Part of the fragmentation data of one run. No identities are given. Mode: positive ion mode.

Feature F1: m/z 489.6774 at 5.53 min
[(268.0965; 4285);(269.0999; 751);(276.0899; 264);(286.1073; 694);(294.1014; 288);(298.0748; 287);(305.0804; 1182);(314.0858; 3167);(316.0849; 453);(319.0961; 2893);(320.0988; 230);(328.1012; 5464);(329.1042; 464);(333.1116; 6958);(334.1046; 781);(342.1169; 10000);(343.1196; 840);(360.0754; 241);(370.0956; 415);(378.0869; 325);(388.1064; 983);(489.6772; 818)]

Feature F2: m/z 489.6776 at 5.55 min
[(268.0969; 4402);(269.1002; 798);(276.0903; 265);(286.1072; 752);(294.1010; 270);(298.0757; 260);(305.0807; 1296);(314.0859; 2805);(316.0854; 483);(319.0958; 2986);(320.0983; 270);(328.1015; 5439);(329.1042; 463);(333.1117; 6816);(334.1059; 789);(342.1172; 10000);(343.1201; 916);(360.0749; 238);(370.0959; 338);(378.0869; 331);(388.1063; 1014);(489.6785; 973)]

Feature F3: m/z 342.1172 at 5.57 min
[(184.1131; 798);(212.1073; 1626);(213.1100; 315);(240.0686; 467);(258.0811; 588);(268.0969; 10000);(269.1002; 1469);(276.0915; 962);(280.0638; 666);(286.1076; 2147);(287.1113; 356);(294.1001; 1141);(298.0756; 1177);(305.0791; 562);(314.0865; 900);(316.0854; 1639);(319.0958; 665);(328.1026; 858);(333.1104; 449);(334.0964; 2700);(335.0999; 439);(342.1167; 545)]

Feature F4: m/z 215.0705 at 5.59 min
[(84.9979; 423);(111.0968; 366);(121.0142; 509);(128.0609; 392);(154.0698; 502);(156.0778; 1238);(157.0854; 434);(160.9881; 366);(162.0912; 1464);(168.0771; 838);(172.1103; 442);(181.0881; 464);(182.0933; 415);(184.1115; 10000);(185.1155; 1313);(188.1135; 1057);(190.1195; 389);(196.0132; 411);(196.1054; 555);(210.0937; 468);(212.1083; 9409);(213.1131; 2646)]

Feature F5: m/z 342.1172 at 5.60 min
[(150.8947; 312);(155.0793; 329);(171.0695; 335);(184.1086; 310);(212.1056; 781);(240.0657; 357);(242.1149; 519);(268.0968; 10000);(269.1003; 1415);(286.1068; 2025);(287.1082; 315);(294.1025; 1068);(298.0729; 1582);(299.0754; 511);(305.0745; 661);(314.0848; 884);(316.0901; 1788);(317.0919; 809);(319.0932; 826);(328.0890; 424);(332.0757; 413);(334.0963; 2622)]

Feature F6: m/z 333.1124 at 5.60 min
[(105.0324; 921);(119.9525; 903);(149.0673; 723);(178.9719; 1033);(214.9236; 852);(226.9529; 731);(233.9903; 1153);(242.1075; 921);(250.0502; 964);(263.1259; 766);(268.0968; 10000);(269.0993; 1566);(276.0872; 757);(286.1015; 1205);(292.0806; 1050);(294.0926; 852);(299.0727; 1110);(308.0904; 5352);(316.0808; 1067);(319.1059; 852);(328.0998; 964);(331.2119; 1127)]

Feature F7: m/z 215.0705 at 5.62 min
[(103.0126; 1069);(117.0756; 1188);(131.0025; 1243);(132.0762; 942);(133.0672; 951);(143.0687; 1024);(156.0770; 1106);(161.0947; 804);(162.1081; 823);(163.0188; 731);(168.0813; 1243);(182.1302; 923);(184.1109; 8394);(185.1228; 987);(189.8979; 795);(190.1245; 869);(192.0182; 905);(194.8338; 740);(197.0856; 750);(209.9502; 1033);(212.1057; 10000);(213.1103; 1517)]

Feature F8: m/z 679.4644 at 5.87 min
[(171.1535; 877);(194.9661; 633);(200.1537; 647);(216.1329; 798);(221.1038; 676);(229.1089; 597);(243.1193; 726);(261.1881; 791);(264.9072; 834);(283.0795; 978);(326.0287; 892);(352.9037; 597);(435.0424; 704);(527.9330; 597);(535.0767; 647);(540.0033; 1244);(577.4835; 740);(577.8397; 690);(616.9841; 963);(622.0277; 4092);(623.0251; 676);(679.4602; 10000)]

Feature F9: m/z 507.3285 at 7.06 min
[(115.9600; 709);(130.9783; 513);(176.0638; 501);(227.1256; 489);(243.1216; 928);(252.2656; 587);(264.9688; 849);(266.8136; 519);(266.9925; 544);(304.9331; 489);(307.8873; 519);(339.2202; 556);(354.8620; 525);(398.7440; 672);(406.8181; 495);(421.2206; 684);(507.3316; 10000)]

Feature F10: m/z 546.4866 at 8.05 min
[(81.0729; 1042);(100.0771; 723);(123.1182; 903);(138.1395; 632);(187.1439; 743);(191.1873; 737);(193.1938; 827);(199.9911; 612);(211.9989; 639);(214.8620; 612);(227.8839; 945);(261.1308; 695);(399.0898; 813);(399.1317; 827);(401.9694; 695);(448.7750; 1182);(466.6531; 806);(467.6830; 674);(511.4604; 820);(528.4757; 2593);(529.4814; 709);(546.4908; 10000)]

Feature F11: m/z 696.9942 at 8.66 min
[(107.9432; 4138);(117.0923; 3940);(209.0906; 5220);(234.9913; 4580);(262.1988; 5713);(313.1993; 10000);(319.0423; 4385);(331.2095; 8916);(352.7122; 5024);(360.7932; 4729);(399.2979; 3794);(399.8218; 3989);(408.6985; 6406);(488.3279; 4385);(505.3400; 9409);(563.3804; 7046);(610.6041; 5864);(646.2169; 4285)]

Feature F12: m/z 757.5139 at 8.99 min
[(140.9546; 421);(175.1352; 948);(184.0795; 909);(233.1690; 469);(287.8018; 542);(309.0967; 440);(331.2059; 421);(371.2404; 687);(382.8976; 426);(389.2448; 1166);(445.4018; 406);(447.2907; 542);(455.2107; 387);(487.3374; 706);(489.9161; 392);(505.3391; 1006);(563.3768; 605);(564.3718; 479);(621.4254; 658);(664.7159; 387);(737.5076; 426);(757.5215; 10000)]

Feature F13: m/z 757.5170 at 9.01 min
[(113.0791; 327);(117.0957; 321);(157.1055; 297);(184.0800; 358);(215.1446; 392);(233.1789; 327);(255.1587; 733);(329.2014; 314);(331.2155; 304);(389.2555; 463);(390.2506; 304);(447.2926; 365);(448.3047; 483);(505.3275; 716);(577.7530; 321);(621.4206; 777);(653.7173; 409);(679.4675; 419);(680.4785; 652);(696.7962; 341);(737.4996; 351);(757.5180; 10000)]

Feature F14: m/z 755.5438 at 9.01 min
[(117.0919; 10000);(175.1311; 8530);(186.1250; 3853);(191.9008; 2362);(231.1693; 2477);(233.1735; 7271);(240.0631; 2362);(290.1681; 2866);(302.2194; 3279);(313.1984; 3142);(331.2086; 4792);(333.2627; 2637);(371.2477; 2615);(389.2492; 4473);(505.3376; 3418);(523.6525; 2317);(545.3542; 3120);(563.3807; 7983);(621.4289; 4565);(622.4260; 2294);(679.4567; 5483);(737.4959; 2568)]

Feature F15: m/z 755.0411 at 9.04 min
[(117.0924; 10000);(157.1231; 2366);(162.9048; 2473);(175.1300; 2554);(175.9857; 2607);(186.1280; 4221);(215.1651; 4705);(250.9021; 2983);(331.2017; 2312);(387.2525; 2581);(389.2544; 4490);(390.2583; 3628);(429.2737; 3413);(447.3070; 4141);(543.8821; 2607);(545.3686; 2930);(563.3671; 3547);(564.3751; 4355);(619.4045; 2285);(679.4445; 2339);(737.5014; 4543);(738.4984; 2500)]

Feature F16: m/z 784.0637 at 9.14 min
[(99.0797; 8320);(108.0866; 5820);(115.0759; 4319);(117.0929; 7998);(159.1402; 3955);(184.0703; 7817);(235.1788; 4363);(257.1475; 4590);(285.8147; 4092);(323.1258; 4272);(372.2559; 4092);(383.9692; 4819);(389.2452; 7139);(429.2826; 5771);(446.6599; 4319);(447.2869; 7002);(519.7730; 4546);(563.3766; 10000);(564.3716; 6499);(621.4212; 9229);(674.5789; 3772);(737.5001; 5547)]

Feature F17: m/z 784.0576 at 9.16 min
[(98.0699; 2615);(117.0949; 4341);(175.1316; 4478);(217.1083; 2477);(233.1712; 4250);(273.1470; 2205);(291.2164; 3318);(313.1991; 2932);(371.2380; 3865);(389.2547; 8433);(396.2018; 3044);(447.2932; 10000);(448.3019; 5566);(505.3323; 4294);(554.8123; 2455);(562.3622; 2886);(563.3774; 5137);(621.4180; 7749);(661.4502; 2295);(679.4614; 5728);(737.5117; 5771);(738.2557; 2295)]

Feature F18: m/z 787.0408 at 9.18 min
[(157.1248; 746);(158.1819; 344);(184.0702; 455);(209.1310; 328);(284.8110; 468);(313.2009; 344);(389.2466; 1541);(395.4852; 385);(430.8717; 360);(447.2822; 461);(505.3398; 408);(506.3364; 837);(541.7993; 335);(563.3754; 945);(564.3857; 363);(619.3877; 471);(621.4092; 629);(622.4302; 528);(679.4673; 714);(737.5136; 572);(738.5190; 382);(787.0413; 10000)]

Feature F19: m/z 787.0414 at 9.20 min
[(157.1059; 603);(159.1348; 487);(175.1302; 517);(184.0770; 502);(197.1135; 603);(198.0900; 497);(215.1514; 588);(233.1731; 847);(273.1853; 543);(295.1033; 492);(380.7461; 624);(389.2554; 786);(411.3108; 578);(445.2710; 751);(503.3189; 700);(505.3622; 776);(563.3849; 867);(621.4313; 700);(679.4488; 609);(680.4929; 644);(785.5282; 908);(787.0404; 10000)]

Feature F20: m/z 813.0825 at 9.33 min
[(115.0747; 4236);(117.0907; 2930);(157.1219; 3853);(176.1347; 2284);(184.0740; 2421);(233.1759; 1981);(273.1614; 1898);(297.6996; 1802);(331.2126; 3384);(349.2614; 2118);(371.2331; 2683);(389.2515; 6670);(447.2922; 5586);(505.3353; 10000);(563.3751; 3975);(564.3755; 3108);(621.4341; 3975);(679.4750; 4456);(680.4631; 2269);(737.5011; 5474);(738.5084; 2050);(795.5419; 2118)]

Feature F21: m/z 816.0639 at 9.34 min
[(135.0594; 318);(175.1348; 297);(184.0733; 412);(186.1286; 279);(197.1157; 284);(284.8181; 689);(291.2150; 279);(313.1953; 331);(331.2090; 785);(371.2588; 316);(389.2582; 765);(441.2961; 360);(445.2751; 446);(447.2894; 1237);(505.3375; 798);(563.3823; 1255);(621.4183; 545);(679.4626; 660);(682.1119; 300);(738.5161; 548);(795.5393; 436);(816.0620; 10000)]

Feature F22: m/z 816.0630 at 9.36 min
[(115.0768; 892);(117.0917; 1686);(175.1306; 904);(184.0733; 603);(313.2021; 638);(331.2061; 766);(332.2075; 539);(389.2535; 1309);(447.2869; 1800);(505.3311; 1971);(563.3845; 1217);(571.7279; 551);(621.4318; 480);(622.4201; 591);(679.4485; 480);(680.4669; 662);(681.4583; 444);(735.4858; 515);(737.5093; 1031);(738.5080; 472);(814.5444; 1261);(816.0585; 10000)]

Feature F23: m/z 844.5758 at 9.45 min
[(99.0820; 667);(157.1088; 526);(175.0331; 647);(175.1318; 1283);(197.1072; 546);(331.2056; 682);(334.9716; 606);(430.2871; 596);(447.2903; 1339);(447.8169; 652);(484.3526; 536);(505.3287; 531);(505.3579; 591);(563.3744; 1318);(621.4182; 1400);(679.4626; 1981);(680.4637; 526);(711.1182; 612);(737.4955; 1051);(738.5211; 732);(795.5346; 622);(844.5805; 10000)]

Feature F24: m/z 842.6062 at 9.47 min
[(101.0990; 2439);(117.0950; 4763);(157.1259; 1997);(175.1354; 5874);(186.1254; 2537);(215.1560; 2128);(233.1745; 4287);(273.1918; 2161);(331.2119; 3125);(385.0382; 2291);(389.2535; 5923);(390.2586; 2585);(429.2802; 2864);(447.2968; 6729);(505.3387; 5908);(563.3738; 7383);(564.3832; 4238);(621.4183; 8936);(679.4614; 10000);(680.4583; 2062);(737.5006; 8560);(795.5371; 3667)]

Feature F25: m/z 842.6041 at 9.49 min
[(117.0920; 4646);(157.1245; 4219);(175.1329; 8652);(186.1238; 3196);(233.1791; 3735);(251.1856; 2216);(285.8179; 2117);(313.1987; 4417);(389.2556; 6392);(445.2743; 2783);(447.2881; 6689);(448.2980; 4985);(503.3196; 4163);(505.3333; 9189);(506.3337; 2756);(563.3782; 7827);(621.4180; 10000);(679.4619; 7886);(680.4471; 2089);(737.4896; 3552);(738.4965; 2969);(795.5522; 6152)]

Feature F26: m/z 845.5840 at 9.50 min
[(117.0890; 1072);(157.1188; 1003);(195.1518; 1085);(302.2090; 1223);(313.1937; 991);(389.2575; 1774);(447.2922; 3448);(448.2950; 1248);(449.3039; 997);(505.3322; 2382);(506.3415; 1248);(563.3701; 2897);(621.4196; 1874);(622.4308; 1850);(679.4678; 1360);(680.4577; 1317);(737.5076; 2502);(738.5137; 1567);(795.5423; 2143);(797.5526; 1028);(843.5652; 1366);(845.5789; 10000)]

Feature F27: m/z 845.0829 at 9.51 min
[(115.0755; 626);(133.0842; 453);(175.1333; 744);(255.1532; 336);(291.2161; 463);(331.2126; 355);(389.2517; 776);(390.2590; 426);(447.3119; 334);(448.3028; 635);(505.3361; 1022);(563.3813; 896);(564.3806; 500);(621.4137; 1017);(622.4166; 767);(679.4498; 635);(680.4755; 550);(737.5042; 840);(795.5524; 714);(796.5501; 928);(843.1120; 387);(845.0848; 10000)]

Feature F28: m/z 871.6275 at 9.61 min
[(117.0889; 6914);(175.1322; 3052);(186.1307; 3088);(233.1767; 7593);(255.1592; 2603);(291.2256; 2927);(313.2007; 2710);(331.2208; 3860);(387.2321; 2874);(389.2552; 7432);(447.2920; 10000);(487.3319; 2747);(505.3374; 9517);(563.3760; 4846);(564.3736; 2729);(566.4124; 2676);(621.4174; 7754);(622.4196; 3430);(679.4586; 9048);(737.5107; 4380);(738.5103; 3699);(853.5823; 5869)]

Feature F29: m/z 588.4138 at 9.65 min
[(133.0859; 2688);(169.9766; 1913);(313.1927; 4260);(326.9738; 2233);(342.7211; 2346);(351.7255; 2598);(371.2394; 3940);(373.1306; 2050);(389.2477; 10000);(390.2551; 3098);(409.2674; 2118);(438.3145; 1981);(438.7966; 2915);(447.2893; 4192);(448.3063; 1959);(487.3252; 2096);(505.3311; 7085);(506.3388; 2209);(545.8603; 1981);(558.0164; 2346);(564.3790; 3213);(586.4462; 2118)]

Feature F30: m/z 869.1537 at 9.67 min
[(99.0822; 1797);(117.0971; 3879);(175.1339; 5068);(233.1747; 5566);(273.2028; 2756);(284.8185; 2257);(313.1922; 1932);(389.2542; 3999);(447.2921; 7285);(505.3395; 6836);(545.3573; 1892);(563.3749; 10000);(583.9084; 1824);(590.7257; 1770);(619.3987; 1838);(621.4241; 9243);(679.4628; 8853);(737.5031; 5786);(739.5145; 2000);(795.5448; 6987);(796.5480; 1770);(853.6012; 5337)]

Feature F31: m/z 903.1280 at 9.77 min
[(99.0791; 627);(115.0781; 1052);(117.0909; 856);(175.1336; 1367);(264.1866; 538);(389.2489; 1179);(390.2621; 623);(429.2885; 517);(447.2896; 1288);(505.3332; 1158);(506.3359; 538);(563.3759; 1967);(564.3875; 517);(621.4187; 716);(679.4625; 1288);(737.5280; 778);(739.5042; 480);(783.0249; 493);(795.5494; 788);(796.5397; 1045);(853.5816; 692);(903.1203; 10000)]

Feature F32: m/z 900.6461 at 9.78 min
[(115.0742; 4807);(117.0905; 7646);(175.1336; 9263);(186.1248; 5063);(377.2464; 4648);(389.2489; 8315);(416.2661; 4438);(447.2943; 7466);(505.3342; 9116);(545.3541; 4438);(563.3770; 6538);(571.0544; 4246);(621.4180; 8027);(679.4567; 7402);(737.5090; 4663);(795.5370; 6040);(853.5794; 5176);(898.1064; 5415);(898.3781; 6187);(898.6246; 6763);(898.8685; 10000);(899.1329; 6187)]

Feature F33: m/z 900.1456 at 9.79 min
[(117.0924; 10000);(175.1330; 3528);(233.1774; 5273);(291.2174; 2399);(331.2076; 2551);(387.2345; 2615);(389.2524; 3840);(429.2799; 2561);(447.2927; 5713);(505.3416; 4314);(563.3728; 4941);(621.4193; 7549);(622.4217; 2883);(679.4593; 5942);(737.4999; 6689);(795.5448; 4055);(796.5604; 3562);(853.5761; 3760);(854.5820; 2659);(898.1105; 3723);(898.3685; 4414);(898.6165; 6133)]

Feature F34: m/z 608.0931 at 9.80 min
[(87.0463; 3159);(109.0887; 2986);(117.0910; 5557);(175.1377; 6099);(184.8858; 3159);(233.1721; 4009);(244.1644; 3354);(264.9524; 2876);(270.8836; 2681);(313.2022; 4443);(331.2138; 3726);(342.2102; 2986);(389.2509; 10000);(409.2653; 6821);(438.2933; 5381);(445.2792; 2681);(447.2943; 7036);(494.5384; 3027);(496.8287; 3398);(505.3332; 7539);(563.3785; 5098);(605.3919; 3376)]

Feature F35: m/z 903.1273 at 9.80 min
[(117.0894; 577);(157.1275; 406);(158.1253; 368);(175.1339; 854);(233.1757; 800);(313.1913; 504);(389.2482; 1102);(447.2955; 1560);(448.2880; 536);(505.3352; 1088);(563.3822; 949);(621.4194; 1399);(622.4286; 654);(679.4547; 1163);(737.4947; 917);(738.5024; 851);(795.5419; 1719);(796.5488; 652);(853.5880; 815);(854.5950; 354);(899.1129; 377);(903.1255; 10000)]

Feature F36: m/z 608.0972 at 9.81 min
[(175.1327; 3420);(184.9387; 2590);(233.1682; 2212);(255.1632; 2778);(313.1941; 2930);(331.2028; 3025);(371.2438; 3196);(389.2586; 9395);(400.7702; 2155);(409.2592; 2041);(438.2928; 8999);(447.2927; 10000);(448.2989; 4668);(467.3031; 2061);(487.3219; 2382);(496.3224; 2306);(503.3347; 4460);(505.3295; 7222);(506.3333; 2212);(561.3489; 2363);(563.3750; 5103);(583.3857; 2778)]

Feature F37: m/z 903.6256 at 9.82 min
[(175.1307; 912);(233.1750; 979);(255.1503; 936);(389.2483; 1294);(390.2570; 869);(447.2961; 1265);(449.3004; 750);(505.3355; 950);(506.3362; 1475);(563.3774; 1389);(564.4064; 1026);(621.4229; 2391);(677.4441; 811);(679.4773; 1285);(680.4720; 817);(737.4928; 2178);(795.5507; 1351);(796.5440; 959);(797.5352; 793);(853.5936; 1102);(854.5901; 783);(903.6284; 10000)]

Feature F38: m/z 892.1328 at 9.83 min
[(115.0770; 3689);(117.0940; 5806);(157.1217; 2524);(175.1322; 5771);(233.1749; 10000);(244.1693; 1835);(291.2147; 2220);(371.2400; 2000);(389.2519; 2600);(429.2809; 2173);(447.2971; 4524);(505.3337; 2290);(563.3765; 2849);(603.4164; 1572);(622.4263; 1718);(641.9407; 1648);(679.4700; 2842);(699.4917; 2896);(737.5007; 3137);(795.5490; 2220);(853.5941; 3220);(854.6008; 2041)]

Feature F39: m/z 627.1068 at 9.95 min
[(157.1258; 2240);(162.9059; 1517);(255.1575; 2350);(313.1955; 2179);(331.2119; 2301);(371.2369; 3782);(371.2686; 1909);(389.2516; 7505);(429.2841; 2668);(438.2851; 4285);(447.2977; 10000);(467.3027; 2399);(495.3072; 1578);(496.3268; 3096);(505.3379; 7148);(506.3311; 1604);(525.8474; 1885);(554.3818; 1982);(563.3737; 5176);(621.4139; 4895);(622.4351; 1554);(624.0369; 3721)]

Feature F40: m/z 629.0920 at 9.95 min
[(157.1245; 609);(184.8883; 612);(197.1154; 609);(215.1562; 526);(284.8135; 522);(380.2408; 880);(389.2531; 1375);(390.2499; 724);(409.7678; 567);(438.2898; 532);(445.2776; 689);(447.2914; 2029);(448.2990; 908);(467.3056; 939);(495.3222; 550);(505.3340; 2014);(563.3762; 1423);(564.3791; 598);(603.4120; 591);(612.4266; 546);(621.4255; 842);(629.0952; 10000)]

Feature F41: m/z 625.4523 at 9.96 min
[(117.0923; 234);(175.1322; 261);(331.9447; 276);(371.2370; 243);(389.2520; 342);(393.9696; 342);(409.7687; 251);(447.2902; 582);(455.9856; 324);(467.2946; 329);(475.9912; 321);(477.9893; 561);(478.9957; 249);(505.3290; 282);(540.0041; 1523);(541.0070; 337);(558.0200; 510);(563.3796; 392);(564.3781; 251);(621.4218; 491);(622.0295; 10000);(623.0330; 4600)]

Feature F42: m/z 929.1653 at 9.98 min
[(117.0912; 5996);(175.1339; 10000);(190.8986; 2413);(233.1753; 5532);(273.1925; 2384);(291.2195; 2983);(292.2157; 2474);(331.2231; 2788);(447.2936; 3359);(448.2944; 3103);(505.3260; 4348);(561.3572; 2610);(563.3792; 6328);(564.3831; 2429);(621.4243; 6475);(679.4646; 7603);(680.4534; 3853);(737.4993; 4558);(738.5111; 2279);(795.5460; 4573);(844.5782; 2354);(854.5901; 3657)]

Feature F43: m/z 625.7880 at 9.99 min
[(175.1381; 276);(313.1964; 293);(331.9536; 288);(371.2436; 318);(380.7458; 274);(389.2534; 374);(409.2670; 396);(447.2864; 550);(505.3300; 947);(506.3399; 296);(540.0083; 707);(541.0178; 1356);(542.0100; 338);(558.0070; 377);(559.0170; 486);(563.3752; 421);(574.8851; 290);(621.4097; 594);(622.0297; 3496);(622.4323; 277);(623.0322; 10000);(624.0374; 1451)]

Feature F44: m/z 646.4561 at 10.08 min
[(117.0938; 2500);(140.0647; 2311);(157.1221; 2793);(190.9055; 3530);(233.1707; 4539);(255.1521; 2668);(273.1794; 2710);(291.2217; 2627);(371.2459; 5967);(389.2560; 6577);(446.7046; 2354);(447.2885; 5254);(448.2972; 5400);(467.8052; 3276);(504.3245; 3381);(505.3446; 6704);(554.3752; 3718);(563.3753; 10000);(565.3964; 2500);(603.3977; 5464);(621.4185; 9141);(621.4918; 2395)]

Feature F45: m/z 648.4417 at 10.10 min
[(117.0908; 533);(206.1439; 498);(233.1784; 653);(284.8165; 516);(389.2532; 958);(409.2701; 684);(409.7622; 467);(438.2876; 867);(445.2759; 463);(447.2924; 1225);(467.3152; 628);(496.8246; 498);(505.3354; 1130);(506.3371; 467);(526.3551; 590);(554.3715; 793);(555.3633; 565);(563.3802; 1249);(583.8959; 505);(621.4175; 941);(632.4446; 470);(648.4421; 10000)]

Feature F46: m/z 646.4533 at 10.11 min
[(115.0755; 1689);(175.1344; 1644);(284.8233; 1611);(331.2097; 1824);(351.7244; 1644);(371.2389; 1835);(389.2514; 9868);(409.2689; 4507);(438.2842; 2360);(438.7880; 1924);(447.2920; 10000);(448.2903; 4216);(467.3098; 3569);(503.3149; 2069);(505.3312; 5562);(506.3420; 2561);(545.3648; 1879);(563.3766; 4441);(619.4020; 1700);(621.4216; 2561);(622.4020; 1902);(623.4142; 2013)]

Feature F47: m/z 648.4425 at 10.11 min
[(184.8880; 545);(234.1765; 396);(371.2389; 826);(371.7412; 452);(389.2520; 1936);(390.2585; 405);(409.2658; 438);(438.2929; 933);(447.2948; 1792);(448.2981; 567);(467.3171; 859);(496.3275; 1118);(496.8269; 366);(505.3326; 1785);(506.3407; 702);(516.3670; 421);(525.3610; 639);(553.3613; 352);(563.3725; 1234);(621.4241; 1410);(622.4153; 570);(648.4408; 10000)]

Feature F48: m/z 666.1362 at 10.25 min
[(108.0873; 2686);(117.0925; 4504);(136.0635; 3735);(175.1336; 4192);(331.2120; 3438);(342.2220; 2041);(380.2436; 6230);(389.2548; 3894);(409.2629; 5542);(409.7702; 2057);(438.2851; 4756);(447.2973; 10000);(448.3017; 2277);(467.3088; 3564);(467.8100; 3296);(496.3298; 2073);(505.3312; 3154);(561.3630; 2135);(563.3809; 7378);(621.4171; 8257);(622.4251; 2292);(663.4864; 2417)]

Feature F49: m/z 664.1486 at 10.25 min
[(117.0939; 3003);(136.0638; 10000);(175.1336; 2595);(176.1371; 1818);(181.9507; 1698);(313.2092; 1842);(351.2227; 1710);(389.2546; 3733);(409.2640; 1675);(438.2927; 2261);(438.7967; 3887);(447.3001; 8530);(448.2873; 1603);(467.3170; 3325);(505.3341; 6987);(506.3399; 2236);(525.8644; 1508);(561.3547; 1495);(563.3715; 1997);(621.4225; 6685);(622.0425; 1615);(662.4971; 2917)]

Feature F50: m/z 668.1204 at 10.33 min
[(175.1297; 1129);(284.8163; 1034);(311.2957; 920);(313.1950; 1129);(322.2105; 902);(331.2034; 1177);(371.2455; 2067);(389.2538; 2264);(409.2675; 2695);(429.2798; 1416);(438.2861; 1571);(447.2880; 3220);(448.3076; 1105);(467.8180; 819);(496.3210; 884);(496.8252; 998);(554.3777; 1708);(619.4064; 1010);(621.4163; 2946);(622.0215; 1518);(622.4256; 1297);(668.1216; 10000)]

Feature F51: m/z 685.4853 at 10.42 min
[(233.1786; 4353);(243.1227; 2632);(302.8355; 2463);(380.2431; 4417);(380.7425; 2717);(389.2531; 8682);(409.2738; 3694);(409.7699; 4990);(447.2953; 10000);(448.3027; 5308);(487.3297; 2654);(496.3169; 2993);(505.3369; 6392);(506.3329; 2952);(525.8517; 2888);(554.3727; 3250);(563.3813; 6240);(583.3901; 2632);(603.4045; 2527);(621.4215; 2527);(679.4561; 7749);(680.4545; 5161)]

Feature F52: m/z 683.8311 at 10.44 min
[(117.0923; 9644);(175.1354; 4475);(191.1464; 2098);(233.1716; 2654);(313.1988; 3997);(351.7330; 2747);(380.2464; 4075);(380.7496; 2917);(389.2468; 5693);(409.2642; 7222);(429.2739; 3704);(437.2707; 1929);(447.2894; 9521);(467.3158; 2021);(467.8064; 3118);(496.3311; 1836);(505.3318; 10000);(563.3770; 6807);(621.4207; 5078);(622.4243; 3086);(679.4585; 5835);(680.4647; 2854)]

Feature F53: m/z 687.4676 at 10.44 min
[(117.0886; 1582);(190.9042; 1369);(313.1984; 1390);(351.7195; 1410);(380.2513; 1018);(387.2348; 935);(389.2501; 4263);(390.2477; 1293);(409.2662; 2697);(438.2849; 2607);(447.2890; 3887);(496.3231; 1658);(496.8304; 1933);(505.3437; 2675);(506.3404; 929);(525.3714; 1885);(563.3754; 3514);(612.4212; 1616);(621.4158; 2621);(679.4628; 2236);(680.4683; 1397);(687.4697; 10000)]

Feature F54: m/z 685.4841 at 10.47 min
[(115.0729; 2218);(117.0914; 4414);(175.1333; 2654);(233.1744; 3523);(313.1971; 2341);(371.2398; 3301);(380.2493; 2040);(389.2481; 7827);(409.2689; 4036);(438.2885; 6724);(438.7856; 2163);(439.2914; 2230);(447.2952; 10000);(467.3093; 2910);(496.3252; 4705);(505.3333; 4460);(563.3849; 4795);(564.3810; 2341);(621.4203; 5317);(661.4410; 2063);(679.4656; 7568);(680.4763; 3110)]

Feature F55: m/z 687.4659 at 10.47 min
[(99.0798; 818);(216.9265; 757);(255.1663; 733);(313.2012; 1083);(380.2446; 1504);(380.7521; 761);(400.2637; 809);(409.2630; 1239);(438.2925; 1216);(447.2969; 3187);(496.3216; 842);(496.8239; 842);(505.3414; 846);(505.3843; 752);(506.3352; 1201);(525.3529; 903);(563.3779; 1911);(565.3807; 757);(603.4368; 724);(621.4121; 1272);(679.4620; 1934);(687.4669; 10000)]

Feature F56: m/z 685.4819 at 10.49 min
[(117.0918; 4824);(175.1315; 2991);(233.1759; 2876);(313.1978; 4280);(331.2064; 2378);(342.2253; 2683);(371.2357; 4438);(389.2466; 7871);(390.2562; 2798);(409.2761; 4812);(438.2897; 4937);(447.2926; 5786);(467.3096; 8652);(496.3266; 3533);(496.8294; 3953);(505.3343; 9106);(525.3541; 5332);(554.3648; 3330);(563.3771; 3601);(612.4301; 2412);(621.4224; 8110);(679.4594; 10000)]

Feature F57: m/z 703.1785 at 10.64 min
[(157.1234; 4458);(186.1233; 2292);(233.1723; 5220);(291.2162; 4558);(313.2004; 5415);(331.2173; 3953);(371.2427; 2700);(389.2537; 8423);(409.2636; 5962);(439.2831; 2489);(447.2935; 10000);(467.3112; 3433);(467.8086; 2700);(496.3293; 3628);(505.3362; 4431);(554.3739; 2913);(563.3759; 8750);(564.3900; 3037);(621.4220; 2756);(622.4187; 2925);(679.4620; 7090);(680.4664; 3953)]

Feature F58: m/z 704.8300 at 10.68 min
[(233.1706; 3350);(342.2236; 3303);(389.2514; 6152);(390.2472; 4111);(409.2590; 4097);(438.2833; 3428);(447.2915; 10000);(467.3462; 3147);(467.8019; 3755);(496.3297; 3474);(496.8292; 3784);(505.3415; 3193);(506.3383; 3987);(525.3487; 3411);(551.3225; 3552);(563.3813; 5796);(583.3885; 3254);(607.3889; 7944);(621.4174; 5435);(622.4266; 4111);(670.9631; 3738);(679.4633; 9048)]

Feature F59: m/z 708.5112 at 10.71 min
[(186.1287; 338);(438.7924; 266);(439.2061; 1148);(440.2053; 402);(495.2656; 8184);(496.2727; 2194);(497.2768; 555);(525.8572; 301);(551.3281; 10000);(552.3361; 2876);(553.3348; 701);(583.8964; 263);(607.3898; 6855);(608.3963; 2440);(609.3934; 830);(663.4531; 5010);(664.4602; 2715);(665.4732; 309);(680.4587; 235);(706.1453; 1189);(706.4803; 2001);(706.8181; 1594)]

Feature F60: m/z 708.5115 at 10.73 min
[(293.1836; 307);(383.1401; 1080);(438.2991; 318);(439.2059; 1340);(440.2072; 385);(495.2666; 9590);(495.3208; 535);(496.2684; 3601);(497.2705; 379);(551.3304; 10000);(552.3304; 4446);(553.3362; 1063);(607.3908; 7671);(608.3960; 4224);(609.4017; 1161);(663.4561; 6172);(664.4604; 2756);(665.4609; 994);(706.1458; 1455);(706.4858; 1323);(706.7646; 323);(706.8134; 782)]

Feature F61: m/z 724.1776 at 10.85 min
[(115.0744; 4230);(117.0908; 5497);(233.1766; 7859);(342.2151; 4071);(389.2458; 7354);(390.2523; 4174);(429.2805; 4591);(438.2901; 5513);(447.2917; 10000);(448.2925; 5467);(455.2947; 4215);(467.3126; 6102);(473.9836; 4691);(496.3271; 5985);(496.8339; 5438);(505.3346; 8376);(525.3530; 6836);(525.8554; 4303);(563.3730; 8564);(612.4150; 8648);(621.4194; 5138);(679.4581; 8331)]

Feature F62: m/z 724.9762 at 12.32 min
[(582.0204; 1229);(602.0151; 283);(637.9487; 421);(661.9482; 356);(663.9421; 478);(664.9351; 218);(665.9409; 225);(681.9517; 1307);(683.9492; 2559);(684.9575; 294);(685.9525; 725);(701.9623; 10000);(702.9642; 1533);(703.9588; 3755);(704.9618; 303);(711.9551; 1157);(712.9560; 250);(713.9607; 648);(724.9768; 482)]

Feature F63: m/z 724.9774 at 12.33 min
[(582.0131; 799);(602.0254; 717);(622.0277; 234);(661.9537; 241);(663.9513; 318);(681.9561; 775);(682.9671; 261);(683.9531; 1519);(684.9564; 455);(685.9464; 485);(701.9604; 10000);(702.9648; 1066);(703.9589; 2939);(704.9609; 529);(711.9567; 1232);(712.9685; 224);(724.9840; 475)]

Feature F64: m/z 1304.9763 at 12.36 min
[(683.9520; 1597);(685.9476; 734);(701.9609; 10000);(702.9652; 1207);(703.9600; 3501);(704.9630; 316);(711.9551; 934);(713.9604; 489);(1304.9725; 1798)]

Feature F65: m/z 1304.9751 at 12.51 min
[(282.8910; 248);(683.9504; 1304);(684.9534; 300);(685.9488; 676);(701.9628; 10000);(702.0571; 444);(702.9665; 898);(703.9587; 4548);(704.9581; 461);(711.9552; 1003);(712.9645; 277);(713.9464; 200);(1304.9744; 1699)]

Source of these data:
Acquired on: impact
Method: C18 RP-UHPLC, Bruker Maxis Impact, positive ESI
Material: standard mix (sulfamethazine, sulfadimethoxine)
Run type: standard
Study: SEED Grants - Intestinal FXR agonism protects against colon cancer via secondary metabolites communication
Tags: SEED Grants, Mouse, GNPS, Metabolomics
